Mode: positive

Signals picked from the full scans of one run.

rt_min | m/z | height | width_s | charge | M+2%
6.45 | 315.212 | 4.1e0 | 5 | - | -
6.46 | 186.959 | 2.8e1 | 4 | - | -
6.49 | 110.020 | 2.2e1 | 18 | - | -
6.51 | 102.093 | 2.3e1 | 15 | - | -
6.52 | 158.013 | 1.0e1 | 4 | - | -
6.53 | 115.968 | 1.5e1 | 7 | - | -
6.53 | 110.522 | 6.1e0 | 5 | - | -
6.53 | 112.973 | 6.0e0 | 4 | - | -
6.53 | 113.012 | 4.1e0 | 3 | - | -
6.54 | 130.972 | 4.4e1 | 9 | - | -
6.55 | 111.985 | 1.7e1 | 8 | - | -
6.55 | 110.526 | 5.1e0 | 3 | - | -
6.55 | 143.042 | 4.1e0 | 3 | - | -
6.55 | 155.007 | 2.3e1 | 10 | - | -
6.55 | 201.009 | 1.8e1 | 4 | - | -
6.57 | 186.964 | 2.7e1 | 8 | - | -
6.57 | 201.014 | 2.0e1 | 8 | - | -
6.57 | 102.097 | 1.9e1 | 5 | - | -
6.58 | 111.522 | 9.1e0 | 6 | - | -
6.59 | 549.303 | 2.0e1 | 4 | - | -
6.59 | 800.298 | 1.0e1 | 3 | - | -
6.59 | 114.970 | 8.3e0 | 2 | - | -
6.60 | 165.987 | 5.1e0 | 4 | - | -
6.60 | 149.954 | 9.1e0 | 4 | - | -
6.61 | 186.960 | 3.6e1 | 6 | - | -
6.61 | 182.985 | 2.3e1 | 8 | - | -
6.61 | 156.967 | 6.9e0 | 4 | - | -
6.61 | 112.524 | 3.6e0 | 10 | - | -
6.63 | 389.263 | 4.1e0 | 6 | - | -
6.64 | 128.957 | 4.3e1 | 17 | - | -
6.65 | 100.509 | 2.0e1 | 4 | - | -
6.65 | 139.990 | 1.2e1 | 6 | - | -
6.65 | 142.966 | 1.0e1 | 7 | - | -
6.65 | 130.007 | 7.1e0 | 5 | - | -
6.66 | 112.962 | 1.4e1 | 9 | - | -
6.67 | 156.976 | 1.0e1 | 3 | - | -
6.68 | 110.022 | 2.5e1 | 7 | - | -
6.68 | 126.956 | 6.1e0 | 3 | - | -
6.68 | 113.016 | 5.1e0 | 5 | - | -
6.70 | 172.001 | 6.1e0 | 4 | - | -
6.70 | 114.023 | 3.7e0 | 4 | - | -
6.71 | 139.022 | 4.1e0 | 4 | - | -
6.72 | 127.972 | 5.1e0 | 5 | - | -
6.73 | 102.014 | 5.1e0 | 4 | - | -
6.74 | 159.968 | 9.5e0 | 5 | - | -
6.75 | 117.963 | 9.1e0 | 9 | - | -
6.75 | 125.975 | 5.1e0 | 5 | - | -
6.76 | 199.990 | 4.1e0 | 3 | - | -
6.78 | 151.953 | 6.6e0 | 4 | - | -
6.79 | 112.018 | 3.3e1 | 14 | - | -
6.79 | 115.968 | 1.7e1 | 7 | - | -
6.80 | 137.995 | 6.1e0 | 5 | - | -
6.81 | 114.971 | 1.0e1 | 5 | - | -
6.82 | 111.981 | 1.7e1 | 5 | - | -
6.82 | 185.991 | 1.5e1 | 11 | - | -
6.82 | 169.978 | 1.2e1 | 3 | - | -
6.82 | 102.029 | 7.1e0 | 3 | - | -
6.82 | 140.996 | 6.1e0 | 5 | - | -
6.82 | 155.006 | 3.8e1 | 15 | - | -
6.83 | 110.020 | 2.3e1 | 5 | - | -
6.83 | 149.955 | 9.8e0 | 4 | - | -
6.85 | 142.964 | 1.0e1 | 6 | - | -
6.86 | 201.015 | 2.9e1 | 3 | - | -
6.87 | 186.962 | 3.0e1 | 7 | - | -
6.89 | 112.963 | 9.9e0 | 4 | - | -
6.90 | 303.896 | 1.2e1 | 4 | - | -
6.91 | 110.021 | 2.2e1 | 14 | - | -
6.91 | 172.002 | 1.2e1 | 2 | - | -
6.91 | 129.954 | 5.1e0 | 5 | - | -
6.93 | 159.968 | 1.2e1 | 4 | - | -
6.93 | 100.012 | 6.1e0 | 5 | - | -
6.93 | 110.518 | 4.1e0 | 5 | - | -
6.93 | 147.970 | 4.1e0 | 4 | - | -
6.93 | 112.976 | 6.1e0 | 4 | - | -
6.94 | 102.094 | 1.9e1 | 13 | - | -
6.95 | 111.986 | 1.9e1 | 8 | - | -
6.96 | 112.020 | 3.2e1 | 7 | - | -
6.96 | 600.307 | 1.1e1 | 5 | - | -
6.97 | 113.014 | 7.1e0 | 4 | - | -
6.98 | 115.972 | 1.7e1 | 6 | - | -
6.99 | 303.889 | 7.1e0 | 6 | - | -
7.00 | 186.964 | 3.7e1 | 3 | - | -
7.03 | 130.967 | 4.1e1 | 5 | - | -
7.03 | 479.145 | 6.1e0 | 4 | - | -
7.04 | 147.976 | 5.1e0 | 4 | - | -
7.05 | 201.009 | 2.5e1 | 3 | - | -
7.05 | 100.510 | 1.7e1 | 8 | - | -
7.06 | 528.159 | 2.8e1 | 5 | - | -
7.06 | 115.964 | 1.5e1 | 3 | - | -
7.06 | 111.518 | 9.4e0 | 4 | - | -
7.08 | 117.937 | 9.0e0 | 5 | - | -
7.09 | 154.998 | 3.3e1 | 6 | - | -
7.09 | 184.997 | 7.1e0 | 4 | - | -
7.09 | 111.527 | 6.1e0 | 4 | - | -
7.12 | 374.294 | 3.0e1 | 2 | - | -
7.12 | 159.124 | 2.0e1 | 2 | - | -
7.12 | 107.080 | 6.1e0 | 5 | - | -
7.13 | 111.984 | 1.5e1 | 6 | - | -
7.13 | 766.294 | 5.1e0 | 4 | - | -
7.14 | 360.281 | 2.0e1 | 6 | - | -
